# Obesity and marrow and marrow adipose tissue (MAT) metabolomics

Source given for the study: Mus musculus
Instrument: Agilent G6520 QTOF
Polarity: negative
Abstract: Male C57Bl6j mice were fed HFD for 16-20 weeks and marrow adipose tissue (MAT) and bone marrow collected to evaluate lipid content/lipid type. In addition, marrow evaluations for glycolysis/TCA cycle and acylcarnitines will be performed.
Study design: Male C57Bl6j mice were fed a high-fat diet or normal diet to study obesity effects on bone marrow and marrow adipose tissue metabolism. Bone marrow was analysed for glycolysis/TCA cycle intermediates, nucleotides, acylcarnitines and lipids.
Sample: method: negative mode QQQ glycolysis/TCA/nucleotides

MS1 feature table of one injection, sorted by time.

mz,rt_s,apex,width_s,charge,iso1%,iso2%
251.076,148,8.7e2,5,-,-,-
321.213,149,1.7e3,6,-,-,-
425.258,149,1.5e3,9,-,-,-
414.112,149,1.2e3,16,-,-,-
367.219,151,1.7e3,7,-,-,-
411.237,151,1.3e3,7,-,-,-
323.192,152,2.0e3,6,-,-,-
263.058,152,1.1e3,39,-,-,-
423.423,152,1.0e3,8,-,-,-
444.980,152,9.2e2,12,-,-,-
499.289,152,7.9e2,11,-,-,-
397.230,153,1.2e3,8,-,-,-
211.933,153,1.0e3,20,-,-,-
587.352,153,7.7e2,9,-,-,-
392.026,154,8.6e2,11,-,-,-
366.890,155,1.0e3,52,-,-,-
285.103,156,1.8e3,32,-,-,-
317.095,156,1.2e3,20,-,-,-
426.974,156,9.7e2,10,-,-,-
381.377,156,9.3e2,10,-,-,-
289.914,156,8.9e2,22,-,-,-
367.360,157,1.4e3,11,-,-,-
241.219,157,1.4e3,38,-,-,-
426.969,157,1.1e3,10,-,-,-
177.043,158,9.8e2,22,-,-,-
339.036,159,1.6e3,35,-,-,-
316.066,159,1.2e3,34,-,-,-
339.329,161,1.2e3,12,1,32,-
194.988,161,7.8e2,22,-,-,-
211.069,161,7.8e2,12,-,-,-
299.202,162,8.1e2,14,-,-,-
325.307,162,7.7e2,6,-,-,-
311.911,163,8.2e2,24,-,-,-
111.002,164,1.1e3,11,-,-,-
488.388,164,8.6e2,10,1,37,-
250.038,165,9.4e2,10,-,-,-
250.983,166,8.6e2,14,-,-,-
239.071,166,8.3e2,7,-,-,-
275.168,166,7.7e2,13,-,-,-
311.297,167,1.9e3,12,-,-,-
